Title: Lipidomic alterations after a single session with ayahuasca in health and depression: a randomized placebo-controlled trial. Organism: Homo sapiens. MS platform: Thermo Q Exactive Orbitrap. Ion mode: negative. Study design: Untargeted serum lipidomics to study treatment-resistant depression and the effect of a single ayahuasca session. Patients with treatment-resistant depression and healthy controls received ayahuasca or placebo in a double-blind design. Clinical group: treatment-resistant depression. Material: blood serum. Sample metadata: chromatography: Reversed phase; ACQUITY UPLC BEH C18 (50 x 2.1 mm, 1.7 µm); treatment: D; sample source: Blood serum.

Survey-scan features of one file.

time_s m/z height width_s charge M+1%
114 320.9967 4.8e5 7 - -
114 336.9096 4.5e5 10 1 22
115 141.0169 1.8e8 6 1 4
115 305.0229 1.8e7 4 1 9
115 223.0198 1.6e7 5 1 6
115 387.0260 9.6e6 4 1 10
115 127.0012 5.2e6 4 1 3
115 469.0288 3.2e6 4 1 13
115 551.0321 1.4e6 4 1 21
115 291.0074 1.3e6 4 - -
115 336.9639 1.1e6 6 1 12
115 358.9458 1.0e6 6 1 12
115 373.0102 1.0e6 4 1 11
115 396.9305 8.6e5 10 1 13
115 116.9725 7.6e5 8 - -
115 418.9670 7.1e5 6 1 17
115 276.9428 6.7e5 7 - -
115 381.0091 6.6e5 6 1 18
115 440.9488 6.5e5 4 1 19
115 209.0042 6.1e5 5 - -
115 633.0352 5.0e5 4 - -
115 414.8868 4.8e5 18 1 24
115 402.9997 4.5e5 6 - -
125 277.2172 5.1e5 6 1 19
131 227.2016 2.1e6 7 1 17
133 327.2328 6.9e5 6 1 24
143 292.9458 5.8e5 94 - -
147 253.2173 1.8e6 7 1 17
158 303.2329 2.0e6 7 1 21
165 205.1597 4.7e5 6 1 14
170 233.9241 8.2e5 169 - -
177 279.2329 7.2e6 7 1 18
179 234.9214 5.6e5 173 - -
180 292.8915 1.8e6 154 - -
180 370.8686 7.7e5 148 1 31
181 232.9245 5.5e6 189 - -
182 310.9020 1.8e6 159 - -
188 361.1871 4.4e6 5 1 19
188 301.1659 4.4e6 6 1 13
189 355.9777 4.6e5 193 - -
192 167.9317 3.6e6 208 - -
192 119.9470 1.1e6 160 - -
193 124.9914 6.4e5 81 - -
194 121.0295 8.8e5 105 - -
202 270.9260 6.2e5 66 - -
202 218.9991 4.9e5 57 - -
203 456.9952 7.7e5 40 1 18
204 216.9919 4.8e5 67 - -
205 254.9486 2.1e6 26 - -
205 187.0098 1.0e6 24 1 13
205 201.0255 2.6e7 26 - -
205 218.0062 4.7e6 258 1 17
205 203.0230 3.5e6 23 - -
205 283.0286 2.2e6 29 1 14
205 359.0146 2.1e6 18 1 21
205 208.9346 1.9e6 359 - -
205 237.9923 6.1e5 26 - -
206 236.9921 4.2e6 26 - -
206 202.9874 3.2e6 77 - -
206 288.9090 8.9e5 203 - -
206 238.9894 6.0e5 26 - -
207 374.9920 2.9e6 37 1 12
207 217.0389 6.4e5 42 - -
208 202.0265 2.6e6 26 - -
208 286.9120 2.2e6 202 - -
208 220.9958 1.5e6 60 - -
208 210.9317 7.7e5 344 - -
208 255.9486 4.3e5 26 - -
209 217.0139 4.4e5 52 - -
210 300.0094 5.1e5 234 - -
212 391.9081 9.8e5 138 - -
214 235.9535 1.1e6 204 - -
217 364.8890 6.3e5 155 - -
228 361.2596 1.4e6 6 1 20
232 313.9309 2.6e6 174 - -
233 346.8785 4.6e5 119 - -
236 209.9690 5.4e5 207 - -
236 337.2360 5.2e5 7 1 20
236 255.2329 1.6e7 8 1 17
236 351.2208 6.0e5 7 1 18
263 281.2486 1.2e7 7 1 19
263 377.2364 5.6e5 6 - -
264 363.2517 4.7e5 6 1 27
302 169.9287 1.1e6 208 - -
309 121.0295 8.5e5 61 - -
310 375.1848 7.7e5 7 1 28
313 389.2909 6.9e6 5 1 22
313 695.3120 1.7e6 5 1 39
313 365.2462 6.0e5 6 1 21
317 390.3122 5.2e5 61 - -
319 389.3087 2.3e6 58 - -
325 489.2475 8.2e5 10 - -
326 365.2463 1.6e7 5 1 19
326 441.2629 1.1e7 8 1 22
326 124.9913 1.6e6 4 - -
326 353.0137 7.9e5 7 - -
326 317.0368 6.9e5 9 1 25
327 389.2910 1.7e8 6 1 23
327 375.2752 3.7e6 6 1 22
328 112.9856 1.1e6 175 - -
328 380.0325 5.7e5 7 1 24
329 540.3211 5.0e5 9 - -
330 519.2786 1.1e6 8 1 31
337 578.3462 8.0e5 9 1 34
349 283.2642 1.4e7 8 1 19
349 365.2670 5.2e5 7 1 25
350 379.2521 5.5e5 8 1 24
350 209.9690 4.3e5 116 - -
384 554.3461 5.3e5 10 1 37
401 167.9317 3.5e6 116 - -
406 391.9081 4.7e5 116 - -
414 313.9309 1.5e6 153 - -
414 146.9659 1.9e7 119 - -
414 169.9288 1.1e6 116 - -
422 554.3461 4.4e6 11 1 27
426 417.3222 3.7e6 7 1 28
437 580.3619 6.0e5 13 1 32
448 417.3222 1.1e8 7 1 26
448 441.2629 1.3e7 7 1 27
448 393.2778 1.3e7 6 1 21
448 403.3065 2.8e6 7 1 25
448 519.2789 1.4e6 7 1 32
448 540.3212 7.7e5 8 1 33
448 618.2985 6.4e5 7 - -
448 591.2801 5.8e5 5 1 43
448 380.0325 5.0e5 8 1 21
448 353.0136 6.0e5 7 1 28
448 420.2968 5.6e5 7 1 29
481 547.2611 7.5e5 50 - -
484 843.5932 4.7e5 40 - -
486 761.5814 1.9e6 35 1 47
486 684.5973 4.5e5 18 1 32
487 546.2589 2.1e6 62 - -
487 842.5919 6.5e5 38 - -
487 520.2412 4.8e5 86 - -
487 686.5688 4.3e5 24 1 57
490 471.2814 6.1e5 59 - -
493 437.2764 5.5e5 50 - -
493 489.2472 1.7e6 82 - -
493 519.2398 1.4e6 84 - -
497 521.2371 7.3e5 55 - -
498 311.2955 4.4e5 43 - -
505 840.5766 5.1e5 32 1 57
506 112.9856 1.9e6 34 - -
506 479.2246 6.0e5 7 1 41
507 443.2470 2.8e6 6 1 34
507 279.2329 5.3e5 47 1 31
507 281.2486 7.0e5 59 - -
507 503.2135 5.2e5 6 - -
508 844.6080 7.3e5 50 - -
508 506.2432 4.3e5 7 - -
515 662.5284 5.2e5 36 - -
515 459.3279 6.2e5 19 1 34
516 480.3250 4.4e5 11 - -
517 375.2935 4.5e5 32 - -
520 445.3534 2.7e6 5 1 36
520 390.3124 2.4e6 61 - -
520 835.5348 5.0e5 7 1 54
520 683.5941 1.0e6 50 - -
522 389.3093 1.0e7 61 - -
523 483.2635 9.9e5 49 1 32
523 496.3127 9.3e5 116 - -
523 775.6138 5.6e5 5 - -
524 465.3074 2.8e8 70 1 34
524 468.2817 3.8e7 87 1 28
524 441.2630 3.0e7 68 1 25
524 451.2920 1.6e7 70 - -
524 591.2798 5.3e6 53 1 43
524 519.2789 4.7e6 70 1 34
524 618.2988 4.4e6 93 1 39
524 112.9856 2.5e6 36 - -
524 124.9913 1.8e6 62 - -
524 669.2958 1.7e6 12 1 46
524 689.5578 1.6e6 40 1 56
524 661.5255 1.1e6 29 - -
524 544.2864 1.1e6 57 1 46
524 396.3477 9.7e5 6 1 30
524 491.2435 9.5e5 54 - -
524 639.2641 7.8e5 5 1 30
524 539.3250 7.1e5 49 - -
524 465.0405 5.5e5 33 1 36
524 490.2507 5.4e5 40 - -
524 372.3038 4.3e5 4 - -
525 405.2860 7.9e6 68 - -
525 494.3415 1.8e6 104 - -
525 365.2662 5.7e5 58 - -
525 615.2718 4.8e5 41 - -
525 531.2849 4.4e5 53 1 47
526 479.3223 1.0e6 88 - -
526 216.9918 4.3e5 42 - -
527 406.2890 1.8e6 69 - -
527 885.5504 1.4e6 6 1 52
528 547.3129 7.3e5 63 - -
528 465.5746 4.3e5 7 1 39
528 517.2659 5.3e5 4 1 43
529 469.3111 6.3e5 49 - -
531 861.5498 6.7e5 6 1 44
534 465.3352 1.1e6 49 - -
534 543.2294 7.8e5 31 - -
534 465.3516 7.6e5 65 - -
534 853.5884 6.7e5 44 1 79
534 467.3059 1.8e7 68 - -
534 493.3385 5.2e6 101 - -
534 543.2846 2.5e6 62 - -
534 465.3418 2.0e6 68 1 28
534 601.3087 8.3e5 96 1 55
534 603.2508 7.8e5 41 - -
534 465.2630 5.8e5 48 - -
534 507.4779 5.0e5 30 - -
537 465.5679 4.3e5 7 - -
539 618.3243 6.4e5 89 - -
539 445.2573 5.2e5 44 - -
542 452.2949 4.7e6 68 - -
542 616.3259 4.5e6 101 - -
542 453.2884 1.2e6 63 - -
542 564.3440 9.0e5 5 1 34
542 465.5744 4.9e5 12 1 40
543 407.2824 5.7e5 32 - -
546 137.0275 4.6e5 30 - -
547 557.3004 4.7e5 64 1 40
550 585.3312 5.3e5 47 - -
551 555.3029 2.3e6 97 - -
552 615.3240 9.6e6 99 - -
552 617.3230 1.9e6 97 - -
552 864.5763 2.6e6 25 - -
552 509.3586 4.9e5 9 - -
554 556.3042 9.7e5 96 - -
556 865.5797 1.4e6 24 1 31
557 216.9919 4.3e5 43 - -
596 669.2961 1.7e6 9 - -
599 582.3775 6.8e5 13 - -
600 667.5998 3.0e6 15 1 43
600 670.5743 1.3e6 10 1 42
601 643.5550 8.4e5 12 1 43
604 840.5764 3.6e6 25 1 52
605 137.0274 5.0e5 8 - -
605 549.5253 4.9e5 27 - -
606 585.3300 4.8e5 8 1 44
608 507.3543 1.6e7 24 1 35
608 670.2978 6.1e5 9 - -
609 317.0369 1.4e6 116 - -
610 510.3289 2.0e6 38 1 30
610 377.0581 7.0e5 96 - -
611 483.3100 1.4e6 27 1 33
613 485.3066 5.8e5 19 - -
614 501.4167 4.4e5 4 - -
616 367.3581 7.1e5 21 1 25
620 288.9092 5.2e5 41 - -
620 137.0275 5.1e5 11 - -
621 232.9790 8.7e5 45 - -
623 519.2791 2.2e6 56 - -
623 997.8299 7.5e5 8 1 78
623 803.2624 6.2e5 11 - -
623 174.9547 5.9e5 36 - -
623 768.3155 5.8e5 13 1 70
623 293.8913 4.8e5 35 - -
623 392.9053 4.5e5 37 - -
624 370.8688 6.1e5 34 - -
624 311.9017 4.5e5 34 - -
625 965.8507 1.5e6 5 1 73
625 941.8067 5.7e5 6 1 63
625 968.8238 5.1e5 6 1 76
626 234.9215 7.0e5 34 - -
626 801.2645 6.4e5 17 1 74
626 494.8994 4.4e5 43 - -
627 232.9247 5.9e6 46 - -
627 310.9022 1.9e6 41 - -
627 741.2971 8.4e5 11 1 53
627 591.5724 8.4e5 15 - -
627 474.8538 5.7e5 20 - -
627 216.9944 4.3e5 8 - -
628 467.3057 5.4e6 49 - -
628 284.9906 1.2e6 50 - -
628 615.2705 8.6e5 22 1 42
628 390.9140 6.4e5 23 - -
628 141.0226 4.9e5 14 - -
629 451.2920 7.7e6 42 - -
629 405.2862 2.9e6 51 - -
629 292.8916 2.3e6 38 - -
629 412.8956 8.3e5 39 - -
629 330.8927 8.2e5 38 - -
629 765.2872 7.1e5 14 - -
629 675.2915 6.5e5 18 - -
630 127.0013 2.8e6 53 - -
630 314.9279 2.0e6 46 - -
630 208.9347 1.9e6 43 - -
630 868.6080 1.6e6 27 1 55
630 434.8614 8.0e5 33 1 40
630 453.2886 6.9e5 33 - -
630 543.3207 6.1e5 11 - -
630 381.3738 6.0e5 19 - -
630 543.2300 6.0e5 31 - -
630 465.2800 5.3e5 50 - -
630 360.9768 5.2e5 48 - -
630 592.5755 4.5e5 14 - -
630 537.3470 1.1e8 30 1 41
630 540.3216 1.5e7 35 1 38
630 597.3497 1.0e6 11 - -
630 633.3269 8.7e5 9 1 43
630 520.2817 7.6e5 50 - -
630 520.2419 5.0e5 33 - -
630 950.6104 4.5e5 26 - -
631 513.3024 9.6e6 23 1 39
631 172.9579 7.6e6 51 - -
631 443.2596 5.7e6 46 - -
631 477.3257 3.8e6 24 1 38
631 591.3181 2.3e6 27 1 42
631 657.3713 2.0e6 19 1 52
631 254.9487 1.8e6 48 - -
631 660.3463 7.5e5 13 1 58
632 441.2631 1.6e7 46 - -
632 523.3313 8.3e6 29 1 39
632 543.2848 1.3e6 40 1 41
632 286.9121 1.2e6 40 - -
632 173.9574 1.0e6 46 - -
632 217.0391 9.8e5 68 - -
632 336.9098 7.5e5 43 - -
632 561.2874 6.0e5 21 - -
632 237.9927 5.0e5 47 - -
632 674.3497 4.5e5 17 1 69
632 202.9875 4.3e6 65 - -
632 452.2948 2.5e6 38 - -
632 352.9486 6.1e5 37 - -
632 216.9921 4.9e5 28 - -
632 480.3251 4.8e5 23 - -
633 318.9954 6.7e5 53 - -
633 155.9469 5.0e5 43 - -
634 442.2656 4.3e6 46 - -
634 444.2625 1.6e6 45 - -
634 254.9611 1.6e6 48 - -
634 292.9460 6.8e5 43 - -
634 465.2734 6.5e5 57 - -
634 476.9845 4.9e5 37 - -
634 408.8701 4.6e5 35 - -
634 519.2403 1.3e6 33 - -
634 270.9261 1.1e6 47 - -
634 250.9816 6.3e5 49 - -
634 187.0098 6.1e5 133 - -
634 451.4522 5.7e5 14 - -
635 394.9810 4.8e5 16 - -
636 233.9243 8.9e5 39 - -
636 521.2370 5.4e5 28 - -
637 374.8945 1.5e6 41 1 32
637 396.9308 1.2e6 45 - -
637 490.8733 4.6e5 43 - -
637 236.9923 2.6e6 57 - -
637 219.0070 1.0e6 86 - -
637 414.8868 9.1e5 44 - -
637 210.9317 8.1e5 41 - -
637 238.9896 5.1e5 33 - -
638 565.3782 2.2e6 26 1 44
638 545.4574 5.5e5 4 - -
639 673.3484 7.6e5 23 - -
639 747.3310 1.3e6 23 - -
639 366.9935 8.0e5 48 - -
639 581.4344 6.1e5 5 - -
639 516.9354 4.8e5 45 - -
639 749.3306 4.8e5 23 - -
640 663.3196 3.5e6 19 1 53
640 627.3424 3.2e6 23 1 58
640 690.3381 3.1e6 23 1 56
640 741.3355 1.3e6 19 1 50
640 141.0225 4.4e5 39 - -
641 687.3640 9.2e6 24 1 54
641 605.4797 2.7e6 6 1 38
641 723.2864 6.1e5 21 1 74
641 217.0141 5.9e5 6 - -
641 394.9821 4.7e5 4 - -
642 633.6190 1.1e6 12 1 50
642 748.3323 8.0e5 27 - -
642 629.3407 8.0e5 24 1 50
642 336.9644 5.7e5 46 - -
642 611.3655 5.6e5 20 1 40
642 762.5084 4.8e5 6 - -
643 465.4676 6.3e5 15 1 42
644 395.3894 8.4e5 9 1 27
644 725.2845 4.5e5 23 - -
644 818.5924 1.1e6 43 1 57
644 379.2526 7.5e5 57 - -
644 651.5205 6.1e5 4 - -
645 215.0050 2.5e6 60 - -
645 228.0403 6.8e5 122 - -
645 547.3126 5.6e5 43 - -
646 374.9922 4.5e6 91 - -
646 352.9292 2.2e6 56 - -
646 456.9955 1.9e6 105 - -
646 434.9320 9.1e5 45 - -
646 239.0596 7.2e5 91 - -
646 418.9132 5.9e5 47 - -
646 677.5364 4.9e5 6 - -
646 220.9959 1.9e6 191 - -
646 545.0153 6.4e5 96 - -
646 837.3265 5.9e5 17 1 84
646 358.9460 5.8e5 37 - -
646 216.9944 5.3e5 18 - -
646 229.0381 4.9e5 108 - -
646 356.9750 4.7e5 29 - -
646 492.9624 4.5e5 29 - -
647 299.0808 1.9e6 112 - -
647 218.9992 6.3e5 50 - -
